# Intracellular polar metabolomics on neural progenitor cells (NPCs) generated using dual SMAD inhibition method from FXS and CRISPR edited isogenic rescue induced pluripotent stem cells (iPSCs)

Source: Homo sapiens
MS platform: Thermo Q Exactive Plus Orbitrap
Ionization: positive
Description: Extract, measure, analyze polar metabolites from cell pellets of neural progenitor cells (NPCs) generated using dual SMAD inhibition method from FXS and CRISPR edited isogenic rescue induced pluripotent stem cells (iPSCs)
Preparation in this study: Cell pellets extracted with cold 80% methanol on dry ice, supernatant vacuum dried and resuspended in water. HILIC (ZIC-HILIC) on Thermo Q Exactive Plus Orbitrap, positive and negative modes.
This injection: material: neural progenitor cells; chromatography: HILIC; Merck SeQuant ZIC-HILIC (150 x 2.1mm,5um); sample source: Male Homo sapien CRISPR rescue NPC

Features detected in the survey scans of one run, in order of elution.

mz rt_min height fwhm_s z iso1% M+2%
110.071 5.43 3.8e5 23 - - -
506.202 5.43 3.7e5 6 - - -
374.160 5.43 2.9e5 7 - - -
286.159 5.43 2.6e5 7 - - -
342.169 5.43 2.5e5 13 - - -
107.061 5.43 2.0e5 86 - - -
533.124 5.43 1.8e5 7 - - -
195.106 5.43 1.8e5 51 - - -
180.088 5.43 1.4e5 9 - - -
164.118 5.43 1.3e5 11 - - -
76.076 5.46 4.8e5 11 - - -
154.134 5.46 4.7e5 41 - - -
144.102 5.46 4.3e5 21 - - -
235.074 5.46 4.2e5 7 - - -
299.043 5.46 3.9e5 7 - - -
409.211 5.46 3.3e5 7 - - -
218.102 5.46 2.9e5 190 - - -
225.131 5.46 2.8e5 21 - - -
302.114 5.46 2.4e5 4 - - -
141.139 5.46 1.7e5 70 - - -
312.194 5.48 7.3e5 25 - - -
84.045 5.48 3.9e5 13 - - -
239.156 5.50 5.4e5 13 - - -
263.084 5.50 5.0e5 23 - - -
239.060 5.50 5.0e5 20 - - -
85.029 5.50 4.6e5 16 - - -
406.167 5.50 4.2e5 23 - - -
977.381 5.50 3.3e5 8 - - -
184.060 5.53 2.8e5 11 - - -
205.121 5.55 2.7e5 8 - - -
119.300 5.57 6.7e5 18 - - -
481.206 5.57 6.4e5 17 - - -
79.477 5.57 5.9e5 10 - - -
237.091 5.57 4.3e5 20 - - -
81.976 5.57 3.4e5 17 - - -
481.195 5.60 5.6e5 15 - - -
451.196 5.60 5.4e5 31 - - -
242.098 5.60 5.2e5 18 - - -
956.399 5.60 3.6e5 13 - - -
953.902 5.62 5.9e5 11 1 66 -
79.478 5.65 6.5e5 6 - - -
74.060 5.65 3.5e5 13 - - -
239.057 5.69 6.6e5 20 - - -
517.156 5.69 6.5e5 30 - - -
81.920 5.72 2.3e5 13 - - -
285.167 5.74 6.7e5 20 - - -
443.195 5.79 5.2e5 17 - - -
368.257 5.79 1.4e5 7 - - -
342.169 5.81 3.6e5 11 - - -
754.257 5.81 3.1e5 16 - - -
409.211 5.81 2.8e5 13 - - -
173.128 5.81 2.2e5 40 - - -
374.160 5.81 1.8e5 7 - - -
129.066 5.81 1.5e5 56 - - -
734.275 5.83 3.9e5 7 2 92 -
164.092 5.83 3.5e5 16 - - -
235.074 5.83 3.0e5 13 - - -
382.211 5.83 2.9e5 13 - - -
533.124 5.83 2.1e5 11 - - -
537.142 5.83 1.7e5 10 - - -
134.118 5.83 1.6e5 36 - - -
262.128 5.83 1.5e5 13 - - -
146.060 5.83 1.4e5 13 - - -
369.216 5.86 2.2e5 14 - - -
362.175 5.86 1.3e5 10 - - -
601.334 5.88 3.0e5 21 - - -
84.045 5.88 3.0e5 14 - - -
166.107 5.88 2.4e5 9 - - -
759.266 5.88 2.4e5 10 - - -
359.240 5.88 1.0e5 10 - - -
361.183 5.90 4.8e5 14 - - -
710.273 5.90 2.7e5 10 - - -
126.066 5.90 2.3e5 17 - - -
396.227 5.90 2.0e5 14 - - -
391.233 5.90 1.9e5 14 - - -
176.037 5.90 1.7e5 16 - - -
432.200 5.90 1.5e5 11 - - -
159.092 5.90 7.8e4 9 - - -
189.087 5.93 6.6e5 14 - - -
299.043 5.93 3.5e5 14 - - -
190.107 5.93 2.6e5 32 - - -
255.101 5.93 2.1e5 19 - - -
184.060 5.93 1.9e5 14 - - -
172.060 5.93 1.6e5 11 - - -
220.118 5.93 1.6e5 50 - - -
99.056 5.93 1.5e5 134 - - -
223.074 5.93 1.2e5 50 - - -
124.040 5.93 9.4e4 26 - - -
210.133 5.93 8.0e4 26 - - -
310.114 5.93 6.7e4 26 - - -
172.116 5.95 3.2e5 59 - - -
472.176 5.95 2.6e5 13 - - -
521.169 5.95 1.9e5 17 - - -
118.082 5.95 1.8e5 14 - - -
211.069 5.95 1.4e5 7 - - -
159.076 5.95 1.3e5 30 - - -
106.050 5.95 9.2e4 13 - - -
112.076 5.95 8.0e4 47 - - -
482.191 5.98 4.6e5 11 - - -
283.069 5.98 3.7e5 16 - - -
105.045 5.98 1.2e5 67 - - -
158.165 5.98 6.4e4 23 - - -
602.337 6.00 1.4e5 17 - - -
220.040 6.00 1.2e5 16 - - -
167.093 6.00 1.0e5 42 - - -
188.092 6.00 8.5e4 21 - - -
169.076 6.00 7.8e4 23 - - -
109.076 6.02 3.8e5 70 - - -
504.173 6.02 3.0e5 11 - - -
156.113 6.02 1.7e5 89 - - -
126.074 6.02 1.7e5 59 - - -
283.175 6.02 1.6e5 49 - - -
251.069 6.02 9.0e4 14 - - -
189.113 6.02 6.6e4 6 - - -
206.025 6.05 6.1e5 36 - - -
487.178 6.05 4.5e5 10 - - -
186.123 6.05 4.1e5 76 - - -
204.086 6.05 3.5e5 42 - - -
186.076 6.05 2.1e5 39 - - -
159.149 6.05 2.0e5 53 - - -
344.227 6.05 1.8e5 47 - - -
175.144 6.05 1.5e5 49 - - -
182.085 6.05 1.2e5 46 - - -
183.092 6.05 1.1e5 19 - - -
205.082 6.05 1.0e5 11 - - -
148.060 6.05 9.7e4 14 - - -
270.217 6.05 9.1e4 37 - - -
105.074 6.05 9.0e4 39 - - -
284.206 6.05 8.6e4 16 - - -
140.126 6.05 8.6e4 44 - - -
122.096 6.05 7.4e4 19 - - -
108.068 6.05 7.4e4 36 - - -
368.424 6.05 7.3e4 23 - - -
245.149 6.05 7.2e4 23 - - -
257.113 6.05 7.2e4 33 - - -
161.096 6.05 5.6e4 30 - - -
282.048 6.07 5.0e5 13 - - -
138.055 6.07 4.2e5 24 - - -
146.980 6.07 3.9e5 56 - - -
202.107 6.07 3.4e5 50 - - -
192.024 6.07 1.2e5 14 - - -
388.253 6.07 1.2e5 49 - - -
222.097 6.07 1.2e5 37 - - -
261.030 6.07 1.0e5 46 - - -
113.048 6.07 9.5e4 9 - - -
305.157 6.07 9.4e4 42 - - -
260.053 6.07 8.5e4 9 - - -
227.064 6.07 8.3e4 13 - - -
96.064 6.07 7.9e4 39 - - -
222.116 6.07 7.7e4 14 - - -
220.133 6.07 7.1e4 36 - - -
224.139 6.07 7.1e4 10 - - -
236.139 6.07 6.9e4 29 - - -
339.373 6.10 1.9e5 77 - - -
153.066 6.10 1.2e5 46 - - -
432.280 6.10 1.1e5 34 - - -
477.162 6.10 7.7e4 10 - - -
206.129 6.10 7.1e4 39 - - -
157.061 6.12 3.0e5 17 - - -
128.090 6.12 1.0e5 46 - - -
107.061 6.14 4.6e5 46 - - -
228.134 6.14 7.7e4 33 - - -
178.072 6.14 6.9e4 23 - - -
136.076 6.14 6.0e4 22 - - -
251.096 6.14 5.4e4 17 - - -
198.079 6.17 3.0e5 27 - - -
201.123 6.17 2.8e5 54 - - -
232.040 6.17 2.6e5 20 - - -
145.097 6.17 2.3e5 93 - - -
123.092 6.17 1.9e5 66 - - -
148.116 6.17 1.8e5 46 - - -
118.082 6.17 1.8e5 27 - - -
101.071 6.17 1.4e5 74 - - -
142.050 6.17 1.3e5 44 - - -
205.118 6.17 7.2e4 6 - - -
328.196 6.17 6.6e4 23 - - -
175.108 6.17 6.3e4 19 - - -
133.133 6.17 5.8e4 11 - - -
265.111 6.17 5.7e4 14 - - -
141.066 6.19 1.9e5 59 - - -
227.114 6.19 7.4e4 11 - - -
89.071 6.19 7.4e4 30 - - -
164.128 6.19 6.0e4 16 - - -
193.118 6.21 1.2e5 11 - - -
133.076 6.21 1.2e5 44 - - -
158.027 6.21 8.2e4 33 - - -
194.048 6.24 6.2e5 24 - - -
164.082 6.24 8.6e4 32 - - -
119.086 6.24 7.9e4 39 - - -
355.368 6.24 7.6e4 19 - - -
105.099 6.24 5.4e4 11 - - -
143.081 6.26 2.9e5 79 - - -
153.102 6.26 2.9e5 56 - - -
177.102 6.26 2.5e5 70 - - -
170.081 6.26 1.3e5 67 - - -
138.066 6.26 1.3e5 46 - - -
146.027 6.26 1.2e5 17 - - -
261.130 6.26 1.0e5 36 - - -
178.097 6.26 8.1e4 34 - - -
88.073 6.26 7.0e4 17 - - -
116.126 6.26 6.4e4 30 - - -
156.065 6.26 6.1e4 17 - - -
181.133 6.26 6.1e4 24 - - -
155.137 6.26 5.5e4 9 - - -
187.108 6.29 6.5e5 23 1 15 -
162.112 6.29 5.2e5 47 - - -
98.072 6.29 3.7e5 53 - - -
195.122 6.29 3.2e5 52 - - -
142.097 6.29 2.4e5 83 - - -
193.097 6.29 2.0e5 50 - - -
98.097 6.29 1.9e5 91 - - -
165.113 6.29 1.8e5 74 - - -
120.102 6.29 1.8e5 42 - - -
212.118 6.29 1.8e5 70 - - -
160.133 6.29 1.8e5 16 - - -
128.954 6.29 1.6e5 30 - - -
194.092 6.29 1.4e5 73 - - -
321.131 6.29 1.2e5 49 - - -
148.087 6.29 8.2e4 37 - - -
112.112 6.29 7.9e4 11 - - -
128.082 6.29 7.5e4 26 - - -
217.104 6.29 6.9e4 22 - - -
221.092 6.29 6.8e4 10 - - -
213.123 6.31 6.3e5 71 1 12 -
197.128 6.31 4.5e5 46 - - -
174.038 6.31 2.4e5 16 - - -
163.108 6.31 1.0e5 40 - - -
147.076 6.31 7.9e4 32 - - -
239.248 6.31 7.5e4 36 - - -
150.112 6.31 7.2e4 40 - - -
159.091 6.31 6.2e4 10 - - -
212.139 6.33 2.7e5 66 - - -
167.081 6.33 2.4e5 61 - - -
136.087 6.33 1.6e5 44 - - -
116.118 6.33 8.8e4 29 - - -
302.123 6.33 8.1e4 11 - - -
149.082 6.33 7.9e4 34 - - -
204.179 6.33 7.7e4 34 - - -
211.144 6.33 7.2e4 14 - - -
130.097 6.33 6.6e4 16 - - -
150.077 6.36 4.5e5 40 - - -
247.166 6.36 3.9e5 96 - - -
208.144 6.36 2.8e5 67 - - -
169.097 6.36 2.7e5 70 - - -
105.110 6.36 2.6e5 50 - - -
122.071 6.36 2.0e5 32 - - -
140.082 6.36 2.0e5 56 - - -
192.113 6.36 1.8e5 50 - - -
176.118 6.36 1.7e5 43 - - -
300.201 6.36 1.6e5 89 - - -
185.092 6.36 1.5e5 71 - - -
162.102 6.36 1.4e5 47 - - -
191.081 6.36 1.4e5 54 - - -
514.751 6.36 1.3e5 27 - - -
129.139 6.36 1.3e5 36 - - -
155.154 6.36 1.2e5 46 - - -
168.149 6.36 1.0e5 67 - - -
190.097 6.36 9.6e4 59 - - -
137.107 6.36 7.4e4 42 - - -
233.149 6.36 6.0e4 13 - - -
188.139 6.36 5.7e4 10 - - -
89.060 6.36 5.6e4 13 - - -
136.067 6.36 5.6e4 10 - - -
250.093 6.38 5.4e5 46 - - -
75.100 6.38 3.5e5 127 - - -
155.118 6.38 3.1e5 57 - - -
118.082 6.38 2.5e5 14 - - -
181.097 6.38 2.4e5 69 - - -
167.118 6.38 1.8e5 54 - - -
198.123 6.38 1.7e5 66 - - -
158.154 6.38 1.7e5 69 - - -
168.113 6.38 1.6e5 73 - - -
180.138 6.38 1.5e5 71 - - -
210.123 6.38 1.4e5 27 - - -
118.092 6.38 1.3e5 22 - - -
190.144 6.38 1.3e5 16 - - -
277.199 6.38 1.2e5 50 - - -
135.092 6.38 1.1e5 47 - - -
284.196 6.38 1.1e5 43 - - -
277.104 6.38 1.0e5 44 - - -
161.128 6.38 8.5e4 29 - - -
190.012 6.38 8.4e4 13 - - -
190.050 6.38 8.4e4 11 - - -
87.056 6.38 7.5e4 32 - - -
200.092 6.38 6.7e4 16 - - -
154.050 6.38 6.4e4 19 - - -
244.079 6.41 5.3e5 19 - - -
170.092 6.41 2.7e5 16 - - -
125.038 6.41 1.0e5 43 - - -
278.123 6.41 8.2e4 14 - - -
172.097 6.41 7.7e4 16 - - -
257.074 6.41 7.4e4 13 - - -
158.165 6.41 6.0e4 9 - - -
114.066 6.43 7.4e5 76 - - -
96.081 6.43 3.0e5 67 - - -
162.050 6.43 2.8e5 16 - - -
133.097 6.43 2.2e5 77 - - -
141.121 6.43 1.6e5 53 - - -
196.063 6.43 1.4e5 11 - - -
108.045 6.43 8.6e4 34 - - -
407.159 6.43 7.7e4 14 - - -
257.148 6.43 7.0e4 14 - - -
154.134 6.45 6.2e5 77 - - -
188.054 6.45 2.3e5 14 - - -
119.083 6.45 1.7e5 32 - - -
257.124 6.45 1.1e5 29 - - -
130.106 6.45 9.9e4 47 - - -
223.107 6.45 7.7e4 19 - - -
202.155 6.45 6.8e4 10 - - -
195.088 6.45 6.0e4 10 - - -
158.129 6.48 3.0e5 83 - - -
121.076 6.48 1.4e5 49 - - -
416.373 6.48 1.3e5 42 - - -
362.101 6.48 1.0e5 19 - - -
238.086 6.48 9.7e4 9 - - -
212.104 6.48 8.8e4 10 - - -
180.088 6.50 1.1e5 50 - - -
222.108 6.50 9.1e4 7 - - -
213.159 6.50 8.4e4 40 - - -
118.091 6.53 3.3e5 23 - - -
217.118 6.53 2.7e5 23 - - -
141.138 6.53 2.3e5 89 - - -
226.107 6.53 1.1e5 17 - - -
208.108 6.53 1.0e5 47 - - -
179.081 6.53 1.0e5 32 - - -
188.092 6.53 8.5e4 20 - - -
215.223 6.53 7.7e4 34 - - -
221.074 6.53 6.2e4 16 - - -
230.102 6.53 5.7e4 17 - - -
100.112 6.55 6.1e5 74 - - -
112.087 6.55 5.8e5 52 - - -
195.113 6.55 4.9e5 49 - - -
194.084 6.55 4.8e5 53 - - -
114.103 6.55 4.1e5 79 - - -
73.077 6.55 3.7e5 54 - - -
151.086 6.55 2.5e5 54 - - -
114.111 6.55 2.4e5 76 - - -
149.071 6.55 2.4e5 80 - - -
130.123 6.55 2.0e5 71 - - -
118.074 6.55 1.6e5 14 - - -
142.134 6.55 1.5e5 40 - - -
428.275 6.55 1.5e5 46 - - -
94.065 6.55 1.2e5 89 - - -
182.092 6.55 1.1e5 49 - - -
184.108 6.55 1.1e5 49 - - -
212.105 6.55 1.0e5 7 - - -
150.102 6.55 9.1e4 39 - - -
260.196 6.55 8.8e4 24 - - -
72.045 6.55 7.7e4 13 - - -
192.138 6.55 7.2e4 11 - - -
253.147 6.55 7.0e4 33 - - -
284.098 6.57 7.4e5 14 1 11 -
139.018 6.57 5.2e5 57 - - -
117.068 6.57 3.2e5 4 - - -
310.176 6.57 1.6e5 17 - - -
137.082 6.57 1.3e5 62 - - -
203.102 6.57 8.9e4 46 - - -
429.245 6.57 8.5e4 16 - - -
71.061 6.57 7.5e4 46 - - -
118.094 6.57 7.3e4 14 - - -
146.129 6.57 6.4e4 26 - - -
137.071 6.60 2.4e5 53 - - -
316.189 6.60 1.5e5 21 - - -
103.123 6.60 9.0e4 43 - - -
89.072 6.60 7.8e4 13 - - -
106.099 6.60 7.2e4 36 - - -
322.054 6.62 3.4e5 16 - - -
251.054 6.62 2.2e5 27 - - -
293.170 6.62 1.9e5 16 - - -
189.159 6.62 1.3e5 44 - - -
183.079 6.62 1.2e5 19 - - -
247.128 6.62 1.1e5 39 - - -
118.134 6.62 1.1e5 30 - - -
140.071 6.62 1.1e5 72 - - -
200.139 6.62 1.0e5 14 - - -
156.149 6.62 1.0e5 64 - - -
786.162 6.62 1.0e5 11 - - -
157.045 6.62 9.1e4 11 - - -
141.051 6.62 8.4e4 32 - - -
183.160 6.62 6.1e4 11 - - -
139.086 6.64 3.4e5 70 - - -
215.139 6.64 1.4e5 67 - - -
160.097 6.64 9.8e4 49 - - -
227.102 6.64 7.3e4 26 - - -
209.128 6.64 5.8e4 19 - - -
70.060 6.64 5.6e4 11 - - -
116.077 6.67 6.8e5 16 - - -
116.080 6.67 6.1e5 14 - - -
116.064 6.67 5.9e5 14 - - -
116.111 6.67 5.8e5 14 - - -
116.083 6.67 5.7e5 9 - - -
116.060 6.67 4.7e5 16 - - -
354.168 6.67 3.6e5 16 - - -
449.169 6.67 3.2e5 14 - - -
79.042 6.67 2.0e5 27 - - -
182.129 6.67 1.8e5 63 - - -
220.093 6.67 1.5e5 23 - - -
182.165 6.67 1.5e5 66 - - -
161.128 6.67 1.1e5 21 - - -
445.164 6.67 1.0e5 23 - - -
